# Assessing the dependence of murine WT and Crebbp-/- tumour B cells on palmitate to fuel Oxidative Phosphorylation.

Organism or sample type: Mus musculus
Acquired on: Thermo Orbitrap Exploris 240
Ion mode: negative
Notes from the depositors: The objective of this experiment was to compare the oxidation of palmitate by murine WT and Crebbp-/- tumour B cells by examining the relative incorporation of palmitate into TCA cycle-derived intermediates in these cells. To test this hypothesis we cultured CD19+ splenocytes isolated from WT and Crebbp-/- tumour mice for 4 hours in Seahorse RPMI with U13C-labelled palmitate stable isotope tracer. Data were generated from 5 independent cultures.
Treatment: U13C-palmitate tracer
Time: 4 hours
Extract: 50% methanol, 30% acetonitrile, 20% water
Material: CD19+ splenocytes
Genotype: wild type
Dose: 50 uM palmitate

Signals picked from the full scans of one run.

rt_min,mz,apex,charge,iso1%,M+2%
15.48,501.772,6.8e4,-,-,-
15.48,71.014,6.5e4,-,-,-
15.48,615.723,6.5e4,-,-,-
15.48,399.830,6.3e4,-,-,-
15.48,668.705,5.5e4,-,-,-
15.48,716.684,4.8e4,-,-,-
15.48,502.771,3.8e4,-,-,-
15.49,448.790,7.1e5,1,12,20
15.49,570.728,2.3e5,-,-,-
15.49,140.940,1.1e5,-,-,-
15.49,692.666,1.0e5,-,-,-
15.49,798.631,1.0e5,-,-,-
15.49,610.721,9.9e4,-,-,-
15.49,490.781,7.1e4,-,-,-
15.49,623.710,6.9e4,-,-,-
15.49,734.656,5.6e4,-,-,-
15.49,776.649,5.5e4,-,-,-
15.49,572.726,5.2e4,-,-,-
15.49,631.697,4.3e4,-,-,-
15.49,344.862,4.1e4,-,-,-
15.49,678.690,3.9e4,-,-,-
15.49,737.662,3.9e4,1,48,-
15.49,612.719,3.9e4,-,-,-
15.49,684.679,3.9e4,-,-,-
15.49,510.758,3.7e4,-,-,-
15.49,800.630,3.6e4,-,-,-
15.49,665.700,3.6e4,-,-,-
15.49,726.675,3.5e4,-,-,-
15.49,657.714,3.5e4,-,-,-
15.49,534.770,3.5e4,-,-,-
15.51,382.818,5.6e5,-,-,-
15.51,548.746,2.0e5,-,-,-
15.51,504.757,1.9e5,-,-,-
15.51,456.777,1.2e5,1,48,-
15.51,384.816,1.2e5,-,-,-
15.51,304.870,1.1e5,-,-,-
15.51,426.808,1.0e5,-,-,-
15.51,814.605,9.6e4,-,-,-
15.51,830.579,9.0e4,-,-,-
15.51,506.754,6.2e4,-,-,-
15.51,509.759,5.9e4,-,-,-
15.51,694.665,5.4e4,-,-,-
15.51,550.744,5.3e4,-,-,-
15.51,816.604,4.3e4,-,-,-
15.51,488.808,3.9e4,-,-,-
15.51,754.667,3.7e4,-,-,-
15.51,388.852,3.5e4,-,-,-
15.53,200.942,3.5e5,-,-,-
15.53,156.952,3.4e5,-,-,-
15.53,466.761,1.5e5,-,-,-
15.53,648.703,9.3e4,-,-,-
15.53,708.640,8.8e4,1,44,-
15.53,670.685,8.5e4,-,-,-
15.53,632.728,6.8e4,-,-,-
15.53,626.695,6.7e4,-,-,-
15.53,808.597,5.3e4,-,-,-
15.53,792.623,5.3e4,-,-,-
15.53,639.684,4.8e4,-,-,-
15.53,770.640,4.2e4,-,-,-
15.53,628.692,3.9e4,-,-,-
15.53,360.836,3.8e4,-,-,-
15.53,537.755,3.6e4,-,-,-
15.53,598.724,3.5e4,-,-,-
15.54,464.764,5.3e5,-,-,-
15.54,586.702,1.9e5,-,-,-
15.54,186.104,9.7e4,-,-,-
15.54,846.553,8.4e4,-,-,-
15.54,566.718,7.3e4,-,-,-
15.54,848.551,5.1e4,-,-,-
15.54,832.577,4.8e4,-,-,-
15.54,688.657,4.7e4,-,-,-
15.54,726.612,4.6e4,-,-,-
15.54,444.780,4.6e4,-,-,-
15.54,647.671,4.1e4,-,-,-
15.54,650.700,3.7e4,-,-,-
15.54,672.683,3.7e4,-,-,-
15.54,116.962,3.4e4,-,-,-
15.56,398.792,4.4e5,-,-,-
15.56,194.908,2.6e5,-,-,-
15.56,602.676,1.5e5,-,-,-
15.56,520.730,1.4e5,-,-,-
15.56,400.790,1.3e5,-,-,-
15.56,404.826,1.0e5,-,-,-
15.56,119.002,9.3e4,-,-,-
15.56,686.659,8.8e4,-,-,-
15.56,172.926,8.6e4,-,-,-
15.56,588.700,7.3e4,-,-,-
15.56,130.975,7.1e4,-,-,-
15.56,422.798,5.9e4,-,-,-
15.56,472.750,5.7e4,-,-,-
15.56,553.729,5.3e4,-,-,-
15.56,545.742,4.9e4,-,-,-
15.56,403.794,4.4e4,-,-,-
15.56,161.957,4.2e4,-,-,-
15.56,110.001,3.9e4,-,-,-
15.56,603.707,3.9e4,-,-,-
15.56,604.739,3.7e4,-,-,-
15.56,495.764,3.5e4,-,-,-
15.56,644.666,3.5e4,-,-,-
15.56,500.748,3.4e4,-,-,-
15.56,706.667,3.3e4,-,-,-
15.56,86.985,3.3e4,-,-,-
15.57,154.915,6.9e5,-,-,-
15.57,480.738,3.8e5,1,7,39
15.57,564.720,1.9e5,-,-,-
15.57,162.948,1.9e5,-,-,-
15.57,344.823,1.8e5,-,-,-
15.57,200.903,1.5e5,-,-,-
15.57,74.968,1.5e5,-,-,-
15.57,141.974,1.1e5,-,-,-
15.57,664.676,9.8e4,1,48,42
15.57,542.738,8.8e4,1,36,-
15.57,322.842,6.6e4,-,-,-
15.57,786.614,5.7e4,-,-,-
15.57,282.888,5.3e4,-,-,-
15.57,626.720,5.0e4,-,-,-
15.57,526.764,5.0e4,-,-,-
15.57,748.658,4.3e4,-,-,-
15.57,615.697,4.2e4,-,-,-
15.57,620.713,4.2e4,-,-,-
15.57,802.588,4.2e4,-,-,-
15.57,595.720,4.0e4,-,-,-
15.57,238.898,3.9e4,-,-,-
15.57,764.632,3.8e4,-,-,-
15.57,196.906,3.6e4,-,-,-
15.57,826.569,3.5e4,-,-,-
15.57,656.657,3.4e4,-,-,-
15.59,292.828,3.1e5,-,-,-
15.59,320.844,2.7e5,-,-,-
15.59,580.694,1.7e5,-,-,-
15.59,216.916,1.1e5,-,-,-
15.59,294.826,1.0e5,-,-,-
15.59,156.914,9.8e4,-,-,-
15.59,702.633,9.0e4,-,-,-
15.59,724.614,8.9e4,-,-,-
15.59,338.815,8.4e4,-,-,-
15.59,298.862,7.2e4,-,-,-
15.59,604.674,5.7e4,-,-,-
15.59,642.669,5.5e4,-,-,-
15.59,740.588,4.7e4,-,-,-
15.59,438.772,4.7e4,-,-,-
15.59,162.954,4.3e4,-,-,-
15.59,658.669,4.1e4,-,-,-
15.59,606.712,4.1e4,-,-,-
15.59,536.730,3.8e4,-,-,-
15.59,607.711,3.7e4,-,-,-
15.59,704.631,3.4e4,-,-,-
15.59,656.689,3.3e4,-,-,-
15.59,725.645,3.3e4,-,-,-
15.59,842.543,3.2e4,-,-,-
15.60,358.799,5.9e5,-,-,-
15.60,336.817,2.5e5,-,-,-
15.60,496.712,1.9e5,-,-,-
15.60,374.773,1.5e5,-,-,-
15.60,458.756,1.4e5,-,-,-
15.60,436.774,1.0e5,-,-,-
15.60,260.906,7.8e4,-,-,-
15.60,596.668,7.7e4,-,-,-
15.60,618.650,7.4e4,-,-,-
15.60,558.712,7.3e4,-,-,-
15.60,642.695,7.2e4,-,-,-
15.60,582.692,7.2e4,-,-,-
15.60,376.771,5.7e4,-,-,-
15.60,503.751,5.6e4,-,-,-
15.60,460.754,5.5e4,-,-,-
15.60,430.740,4.7e4,-,-,-
15.60,561.716,4.3e4,-,-,-
15.60,116.962,4.0e4,-,-,-
15.60,864.525,3.9e4,-,-,-
15.60,562.715,3.8e4,-,-,-
15.60,473.750,3.3e4,-,-,-
15.62,414.766,2.5e5,-,-,-
15.62,360.797,1.8e5,-,-,-
15.62,420.800,1.7e5,-,-,-
15.62,442.782,1.6e5,-,-,-
15.62,416.764,8.6e4,-,-,-
15.62,680.650,7.8e4,-,-,-
15.62,498.709,7.8e4,-,-,-
15.62,520.756,6.7e4,-,-,-
15.62,161.953,6.7e4,-,-,-
15.62,172.917,6.4e4,-,-,-
15.62,824.571,6.3e4,-,-,-
15.62,504.782,5.9e4,-,-,-
15.62,862.526,5.7e4,-,-,-
15.62,522.728,5.4e4,-,-,-
15.62,620.648,4.9e4,-,-,-
15.62,474.730,4.9e4,-,-,-
15.62,511.738,4.8e4,-,-,-
15.62,598.666,3.9e4,-,-,-
15.62,878.500,3.7e4,-,-,-
15.62,254.863,3.6e4,-,-,-
15.62,682.649,3.6e4,-,-,-
15.62,343.829,3.6e4,-,-,-
15.62,533.720,3.4e4,-,-,-
15.62,840.545,3.3e4,-,-,-
15.63,536.704,7.0e4,-,-,-
15.65,622.685,4.2e4,-,-,-
15.67,465.764,3.5e4,-,-,-
15.71,298.877,3.3e4,-,-,-
15.73,554.754,1.3e5,-,-,-
15.73,440.803,9.3e4,1,27,-
15.73,660.719,6.1e4,-,-,-
15.73,115.004,5.6e4,-,-,-
15.73,490.778,3.3e4,-,-,-
15.75,426.798,3.9e4,-,-,-
15.76,364.849,3.2e4,-,-,-
15.78,402.820,3.9e4,-,-,-
15.80,310.878,7.1e5,1,2,7
15.80,228.932,6.1e5,-,-,-
15.80,416.842,5.6e5,-,-,-
15.80,162.960,5.4e5,-,-,-
15.80,350.870,5.2e5,-,-,-
15.80,432.816,5.2e5,-,-,-
15.80,116.929,3.9e5,-,-,-
15.80,334.896,2.8e5,-,-,-
15.80,400.868,2.1e5,-,-,-
15.80,294.904,2.1e5,-,-,-
15.80,472.808,2.1e5,-,-,-
15.80,456.834,2.1e5,-,-,-
15.80,538.780,1.9e5,-,-,-
15.80,268.924,1.5e5,-,-,-
15.80,195.906,1.5e5,-,-,-
15.80,424.829,1.4e5,-,-,-
15.80,522.806,1.3e5,-,-,-
15.80,371.846,1.1e5,-,-,-
15.80,363.860,1.0e5,-,-,-
15.80,644.745,1.0e5,-,-,-
15.80,578.773,9.2e4,-,-,-
15.80,312.914,8.2e4,-,-,-
15.80,440.860,8.1e4,-,-,-
15.80,516.798,6.5e4,-,-,-
15.80,71.014,6.4e4,-,-,-
15.80,594.747,6.4e4,-,-,-
15.80,766.682,6.0e4,-,-,-
15.80,782.658,5.9e4,-,-,-
15.80,379.833,5.4e4,-,-,-
15.80,284.898,5.1e4,-,-,-
15.80,434.813,5.1e4,-,-,-
15.80,360.850,4.2e4,-,-,-
15.80,493.785,3.6e4,-,-,-
15.80,421.819,3.3e4,-,-,-
15.80,399.830,3.3e4,-,-,-
15.80,410.834,3.3e4,-,-,-
15.81,216.931,4.0e4,-,-,-
15.81,360.827,4.0e4,-,-,-
15.81,468.793,3.5e4,-,-,-
15.83,282.903,5.5e4,-,-,-
15.83,362.828,3.6e4,-,-,-
15.83,296.856,3.4e4,-,-,-
15.84,240.890,6.7e4,-,-,-
15.84,194.952,4.6e4,-,-,-
15.88,327.985,6.5e4,-,-,-
15.88,196.932,3.7e4,-,-,-
15.88,287.993,3.3e4,-,-,-
15.89,346.854,3.6e4,-,-,-
15.91,162.960,4.2e5,-,-,-
15.91,188.939,2.9e5,-,-,-
15.91,195.906,2.1e5,-,-,-
15.91,117.929,1.8e5,-,-,-
15.91,118.918,6.1e4,-,-,-
15.91,115.004,5.8e4,-,-,-
15.91,410.824,4.4e4,-,-,-
15.91,103.999,4.3e4,-,-,-
15.93,278.882,5.7e4,-,-,-
15.93,280.882,5.1e4,-,-,-
15.93,393.957,4.5e4,-,-,-
15.93,174.918,4.2e4,-,-,-
15.94,344.853,6.1e4,-,-,-
15.94,262.904,5.2e4,-,-,-
15.98,238.889,7.2e4,-,-,-
16.01,195.906,1.1e5,-,-,-
16.01,266.929,4.6e4,-,-,-
16.03,117.929,9.8e4,-,-,-
16.11,200.957,6.4e4,-,-,-
16.11,118.051,3.4e4,-,-,-
16.14,264.908,4.3e4,-,-,-
16.16,172.958,3.5e5,-,-,-
16.16,224.916,7.3e4,-,-,-
16.19,377.983,4.9e4,-,-,-
16.19,286.922,3.5e4,-,-,-
16.21,118.952,3.5e4,-,-,-
16.22,261.132,3.6e4,-,-,-
16.26,169.098,3.7e5,-,-,-
16.26,78.959,6.6e4,-,-,-
16.27,222.915,1.4e5,-,-,-
16.27,328.879,5.8e4,-,-,-
16.29,158.944,5.3e4,-,-,-
16.31,262.907,9.8e4,-,-,-
16.31,246.930,8.6e4,-,-,-
16.32,94.993,4.2e5,-,-,-
16.32,352.895,3.3e4,-,-,-
16.34,96.970,4.5e5,-,-,-
16.34,91.022,4.5e5,-,-,-
16.36,196.936,4.7e4,-,-,-
16.37,172.958,4.0e5,-,-,-
16.39,234.945,5.7e4,-,-,-
16.41,134.986,4.0e4,-,-,-
16.47,91.022,4.6e5,-,-,-
16.47,354.878,5.4e4,-,-,-
16.49,165.058,6.4e4,-,-,-
16.51,294.912,6.3e4,-,-,-
16.51,129.019,5.6e4,-,-,-
16.54,376.860,4.0e4,-,-,-
16.56,162.960,1.8e5,-,-,-
16.57,602.241,3.6e4,-,-,-
16.59,80.965,6.8e5,-,-,-
16.59,117.929,6.5e4,-,-,-
16.65,156.943,1.3e5,-,-,-
16.67,254.919,1.3e5,-,-,-
16.69,194.952,1.2e5,-,-,-
16.70,172.958,4.6e5,-,-,-
16.72,94.993,4.5e5,-,-,-
16.77,162.960,1.7e5,-,-,-
16.82,192.920,3.6e4,-,-,-
16.85,272.883,5.2e4,-,-,-
16.87,194.906,6.4e5,-,-,-
16.87,192.911,3.6e4,-,-,-
16.95,117.929,9.4e4,-,-,-
16.95,272.883,5.3e4,-,-,-
16.97,191.020,4.2e4,-,-,-
16.98,162.960,1.4e5,-,-,-
17.00,172.970,1.5e5,-,-,-
17.08,91.022,4.8e5,-,-,-
17.08,165.058,6.0e4,-,-,-
17.08,176.942,4.1e4,-,-,-
17.10,96.960,3.4e4,-,-,-
17.15,94.993,4.5e5,-,-,-
17.16,162.960,1.2e5,-,-,-
17.25,80.965,6.7e5,-,-,-
17.25,117.929,1.4e5,-,-,-
17.25,114.934,4.7e4,-,-,-
17.26,162.960,1.1e5,-,-,-
17.28,332.896,4.0e4,-,-,-
17.28,165.019,3.7e4,-,-,-
17.29,165.058,5.6e4,-,-,-
17.31,169.098,3.9e5,-,-,-
17.31,90.971,3.0e5,-,-,-
17.34,83.025,4.4e4,-,-,-
17.38,272.883,5.1e4,-,-,-
17.39,162.960,1.1e5,-,-,-
17.41,165.058,5.8e4,-,-,-
17.43,73.030,3.7e5,-,-,-
17.44,96.970,4.3e5,-,-,-
17.48,172.958,4.0e5,-,-,-
17.51,165.058,6.3e4,-,-,-
17.53,272.883,7.8e4,-,-,-
17.53,120.972,6.5e4,-,-,-
17.54,94.993,4.4e5,-,-,-
17.59,91.022,4.5e5,-,-,-
17.59,169.098,4.0e5,-,-,-
17.59,90.971,3.1e5,-,-,-
17.64,91.022,4.5e5,-,-,-
17.66,172.958,3.7e5,-,-,-
17.66,154.960,5.3e4,-,-,-
17.69,94.993,4.3e5,-,-,-
17.69,169.098,4.1e5,-,-,-
17.73,162.960,9.8e4,-,-,-
17.76,91.022,4.5e5,-,-,-
17.78,96.970,4.4e5,-,-,-
17.79,169.098,4.1e5,-,-,-
17.83,80.965,6.6e5,-,-,-
17.86,91.022,4.4e5,-,-,-
17.86,162.960,9.9e4,-,-,-
17.93,169.098,4.6e5,-,-,-
17.99,96.970,4.1e5,-,-,-
18.01,90.019,5.4e4,-,-,-
18.06,91.022,4.7e5,-,-,-
18.08,169.098,4.5e5,-,-,-
18.08,90.971,3.2e5,-,-,-
18.11,162.960,8.6e4,-,-,-
18.14,250.948,2.0e5,-,-,-
18.16,91.022,4.5e5,-,-,-
18.18,96.970,4.1e5,-,-,-
18.18,195.906,1.3e5,-,-,-
18.18,117.929,1.2e5,-,-,-
18.18,272.883,5.7e4,-,-,-
18.18,192.911,4.5e4,-,-,-
18.24,162.960,8.2e4,-,-,-
18.28,169.098,4.3e5,-,-,-
18.32,168.961,3.7e4,-,-,-
18.34,91.022,4.4e5,-,-,-
18.36,581.262,4.6e4,-,-,-
18.37,96.970,4.1e5,-,-,-
18.44,169.098,4.4e5,-,-,-
18.44,162.960,7.3e4,-,-,-
18.51,163.062,7.1e5,-,-,-
18.52,580.258,1.8e5,-,-,-
18.59,116.929,5.7e5,-,-,-
18.59,117.929,6.4e4,-,-,-
18.59,123.946,4.8e4,-,-,-
18.77,91.022,5.4e5,-,-,-
18.81,163.062,6.8e5,-,-,-
18.82,76.991,3.5e4,-,-,-
18.82,172.977,3.3e4,-,-,-
18.84,73.030,3.5e5,-,-,-
18.84,90.971,3.4e5,-,-,-
18.86,169.098,5.2e5,-,-,-
18.94,74.994,1.8e5,-,-,-
18.97,96.970,3.6e5,-,-,-
18.99,90.971,3.2e5,-,-,-
